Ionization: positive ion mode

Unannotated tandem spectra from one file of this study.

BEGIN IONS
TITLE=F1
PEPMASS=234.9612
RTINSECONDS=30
234.9613 100
END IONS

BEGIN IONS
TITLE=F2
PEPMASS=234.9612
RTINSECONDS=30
51.5535 57
57.2691 38
71.5418 42
84.9604 100
96.8364 66
99.5441 42
146.9862 42
170.6161 44
END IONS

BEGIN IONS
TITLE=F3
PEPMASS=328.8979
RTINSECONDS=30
328.8980 100
END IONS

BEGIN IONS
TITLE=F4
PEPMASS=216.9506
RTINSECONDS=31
214.9450 1
216.9505 100
END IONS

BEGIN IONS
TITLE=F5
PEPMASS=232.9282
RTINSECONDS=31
232.9281 100
END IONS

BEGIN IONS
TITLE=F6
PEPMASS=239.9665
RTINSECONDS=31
239.9665 100
END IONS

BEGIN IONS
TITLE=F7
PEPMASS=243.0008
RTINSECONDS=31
241.9994 100
243.0008 27
END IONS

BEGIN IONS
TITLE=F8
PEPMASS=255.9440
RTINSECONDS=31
255.9440 100
END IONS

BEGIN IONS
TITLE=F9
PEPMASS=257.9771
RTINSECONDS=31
257.9771 100
END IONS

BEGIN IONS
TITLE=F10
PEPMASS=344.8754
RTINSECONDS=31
344.8753 100
END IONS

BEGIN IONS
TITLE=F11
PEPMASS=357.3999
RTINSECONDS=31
357.3997 100
END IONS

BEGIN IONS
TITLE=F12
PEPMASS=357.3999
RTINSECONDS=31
71.8878 5
74.0841 9
78.8886 5
84.9603 26
91.0578 5
158.9281 19
178.1347 6
186.9226 10
214.9177 48
216.9508 29
232.9281 100
234.9619 17
250.9382 29
344.8760 6
END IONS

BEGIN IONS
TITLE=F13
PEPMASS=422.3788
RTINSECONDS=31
422.3789 100
END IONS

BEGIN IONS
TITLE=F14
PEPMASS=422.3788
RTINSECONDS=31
64.0725 4
84.9604 18
86.9008 4
91.0712 4
158.9283 18
186.9230 14
188.9526 4
204.9332 9
214.9173 43
216.9511 5
232.9283 100
250.9389 18
344.8754 10
346.9082 5
362.8870 17
380.8975 5
389.8654 5
END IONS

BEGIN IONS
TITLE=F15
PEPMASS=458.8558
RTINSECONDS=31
458.8558 100
END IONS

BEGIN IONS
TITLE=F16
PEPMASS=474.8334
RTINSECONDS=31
474.8335 100
END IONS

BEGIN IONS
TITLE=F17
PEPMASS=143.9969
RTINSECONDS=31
143.9969 100
END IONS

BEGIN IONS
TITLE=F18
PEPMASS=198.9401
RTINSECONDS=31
198.9401 100
END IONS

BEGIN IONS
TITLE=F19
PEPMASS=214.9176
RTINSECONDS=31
214.9176 100
END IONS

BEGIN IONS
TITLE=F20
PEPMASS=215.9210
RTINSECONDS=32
214.9176 100
215.9209 4
END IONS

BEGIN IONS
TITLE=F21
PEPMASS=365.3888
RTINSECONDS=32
365.3886 100
END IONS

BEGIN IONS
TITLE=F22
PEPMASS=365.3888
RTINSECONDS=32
84.9604 16
158.9281 16
176.9375 5
186.9224 18
204.9332 8
214.9181 41
232.9283 100
250.9394 21
294.1060 5
330.1902 5
346.8225 5
362.8881 7
END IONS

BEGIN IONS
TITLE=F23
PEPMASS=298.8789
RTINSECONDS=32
298.8788 100
END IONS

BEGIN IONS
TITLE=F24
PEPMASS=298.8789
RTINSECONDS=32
62.7117 19
64.3404 20
72.6151 41
72.6189 41
84.9603 25
86.7801 22
94.7897 22
96.8353 100
100.6982 18
104.8311 19
110.8398 24
113.7465 20
129.3790 20
141.5793 20
184.8378 20
239.0325 24
END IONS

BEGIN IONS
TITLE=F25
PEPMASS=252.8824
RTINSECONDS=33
252.8825 100
END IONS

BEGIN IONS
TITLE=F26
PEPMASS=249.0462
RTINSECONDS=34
249.0470 100
END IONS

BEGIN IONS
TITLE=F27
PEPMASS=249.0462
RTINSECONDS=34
101.0089 17
113.0089 4
119.0192 8
129.0035 100
131.0190 5
141.0034 5
143.0191 56
147.0140 58
155.0190 31
159.0142 20
161.0297 14
168.0012 5
171.0134 8
173.0294 13
177.0249 7
189.0246 73
221.0506 8
249.0458 57
END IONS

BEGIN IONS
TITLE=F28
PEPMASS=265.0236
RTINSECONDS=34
265.0232 100
END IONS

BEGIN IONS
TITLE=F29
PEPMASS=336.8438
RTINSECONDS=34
336.8439 100
END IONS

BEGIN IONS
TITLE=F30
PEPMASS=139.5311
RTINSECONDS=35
139.5311 100
END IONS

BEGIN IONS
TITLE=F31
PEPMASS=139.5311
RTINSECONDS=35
50.8099 12
57.7535 14
73.6999 19
91.2554 14
94.3224 12
96.8342 32
98.9759 100
116.9862 60
END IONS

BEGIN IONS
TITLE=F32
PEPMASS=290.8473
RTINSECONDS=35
290.8472 100
END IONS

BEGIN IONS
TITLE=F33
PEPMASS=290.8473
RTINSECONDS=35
73.0293 5
98.9761 3
110.0132 2
122.9248 100
146.0230 2
155.0285 3
158.9968 5
161.0282 2
170.9967 3
182.0341 2
191.0391 9
200.0444 17
201.0470 4
206.8861 16
219.0182 4
END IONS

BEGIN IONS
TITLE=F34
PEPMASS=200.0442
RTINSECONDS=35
200.0442 100
END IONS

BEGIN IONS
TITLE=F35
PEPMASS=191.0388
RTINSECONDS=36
191.0388 100
END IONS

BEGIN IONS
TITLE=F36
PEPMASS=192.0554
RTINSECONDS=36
192.0554 100
END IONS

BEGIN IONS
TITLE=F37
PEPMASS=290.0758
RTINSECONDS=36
290.0758 100
END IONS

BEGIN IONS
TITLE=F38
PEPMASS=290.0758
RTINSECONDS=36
73.0292 11
85.0291 7
97.0291 4
98.9757 5
110.0128 4
127.0392 4
140.0232 4
146.0232 11
152.0232 4
155.0285 15
158.9966 8
161.0284 8
170.0336 9
170.9968 6
182.0336 10
191.0390 50
200.0443 100
219.0178 6
END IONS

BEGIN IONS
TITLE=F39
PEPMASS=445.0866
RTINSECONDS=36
445.0866 100
END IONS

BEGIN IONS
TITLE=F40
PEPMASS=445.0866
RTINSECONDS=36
98.9758 28
110.9756 9
116.9864 5
128.9863 4
144.9810 16
158.9966 100
170.9966 47
177.0073 15
189.0072 20
205.0030 5
219.0177 52
231.0178 10
237.0284 14
249.0287 14
265.0229 36
279.0389 67
309.0490 19
339.0604 15
END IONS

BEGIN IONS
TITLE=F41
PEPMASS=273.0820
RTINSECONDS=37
273.0820 100
END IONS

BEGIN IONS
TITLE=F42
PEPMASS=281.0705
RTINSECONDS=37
281.0706 100
END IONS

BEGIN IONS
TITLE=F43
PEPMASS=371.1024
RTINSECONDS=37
371.1024 100
END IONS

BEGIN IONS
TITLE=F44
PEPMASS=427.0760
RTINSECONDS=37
427.0760 100
END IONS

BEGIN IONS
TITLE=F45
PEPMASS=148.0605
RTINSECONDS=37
144.0656 6
148.0605 100
END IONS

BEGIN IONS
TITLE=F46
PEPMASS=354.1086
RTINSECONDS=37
354.1086 100
END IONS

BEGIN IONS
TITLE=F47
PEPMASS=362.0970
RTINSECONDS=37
362.0969 100
END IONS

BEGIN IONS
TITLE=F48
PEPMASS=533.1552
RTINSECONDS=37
533.1551 100
END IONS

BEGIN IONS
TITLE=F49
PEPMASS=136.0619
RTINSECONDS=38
136.0619 100
END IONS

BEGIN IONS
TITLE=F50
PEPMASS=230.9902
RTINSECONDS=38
230.9902 100
END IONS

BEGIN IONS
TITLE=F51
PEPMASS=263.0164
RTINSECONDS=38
263.0164 100
END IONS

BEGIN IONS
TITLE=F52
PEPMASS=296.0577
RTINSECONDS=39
293.0626 48
294.0659 5
296.0576 100
END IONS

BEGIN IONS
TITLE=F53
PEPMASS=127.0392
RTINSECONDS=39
127.0391 100
END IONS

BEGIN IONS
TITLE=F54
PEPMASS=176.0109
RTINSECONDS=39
176.0112 100
END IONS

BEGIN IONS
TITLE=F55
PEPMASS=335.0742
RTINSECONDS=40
52.7981 5
53.7532 6
62.5779 6
63.0735 6
74.1118 10
88.4815 6
96.8346 10
98.9849 13
128.3197 6
145.4791 8
335.0724 100
END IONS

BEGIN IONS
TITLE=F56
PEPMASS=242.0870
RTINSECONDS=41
242.0869 100
END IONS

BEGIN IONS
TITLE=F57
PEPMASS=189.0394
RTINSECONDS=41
189.0393 100
END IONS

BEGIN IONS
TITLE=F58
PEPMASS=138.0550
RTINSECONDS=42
136.0618 16
138.0549 100
END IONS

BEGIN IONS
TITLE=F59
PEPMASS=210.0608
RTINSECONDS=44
206.0661 1
210.0609 100
END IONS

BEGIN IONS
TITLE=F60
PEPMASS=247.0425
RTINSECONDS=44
247.0425 100
END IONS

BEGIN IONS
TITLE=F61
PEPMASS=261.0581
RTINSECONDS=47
261.0581 100
END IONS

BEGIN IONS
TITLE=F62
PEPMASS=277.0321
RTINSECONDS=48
277.0319 100
END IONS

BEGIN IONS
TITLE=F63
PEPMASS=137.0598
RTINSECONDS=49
136.0619 4
137.0598 100
END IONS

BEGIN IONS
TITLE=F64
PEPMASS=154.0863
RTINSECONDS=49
154.0863 100
END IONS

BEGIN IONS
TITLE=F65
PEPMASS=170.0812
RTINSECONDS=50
166.0864 12
170.0812 100
END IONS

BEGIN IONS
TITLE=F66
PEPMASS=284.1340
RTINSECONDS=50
284.1340 100
END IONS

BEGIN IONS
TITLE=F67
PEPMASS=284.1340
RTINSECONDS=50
51.5538 64
55.5138 55
74.4230 70
76.6298 55
96.8327 77
96.8377 100
133.2447 65
218.8596 63
END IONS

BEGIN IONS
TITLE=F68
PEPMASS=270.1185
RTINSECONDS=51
270.1184 100
END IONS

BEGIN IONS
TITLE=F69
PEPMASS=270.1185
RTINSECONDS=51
57.2493 32
67.2699 28
73.3131 49
81.4090 29
87.5231 29
96.8359 100
98.8980 27
108.3204 33
117.4887 32
146.7362 27
157.9029 32
161.5127 32
165.3714 32
END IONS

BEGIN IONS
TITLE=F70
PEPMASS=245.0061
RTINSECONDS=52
245.0059 100
END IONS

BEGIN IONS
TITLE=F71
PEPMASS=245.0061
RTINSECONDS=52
70.0661 18
74.1135 19
96.8365 23
103.6192 11
113.0352 100
124.8706 12
151.3349 11
204.6900 13
END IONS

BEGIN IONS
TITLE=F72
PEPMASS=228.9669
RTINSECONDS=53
226.9714 7
228.9669 100
END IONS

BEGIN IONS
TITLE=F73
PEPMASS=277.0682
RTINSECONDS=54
277.0683 100
END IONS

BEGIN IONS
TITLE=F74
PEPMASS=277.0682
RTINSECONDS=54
117.8358 13
118.9192 14
124.9913 24
143.0009 26
193.2012 15
277.0679 100
END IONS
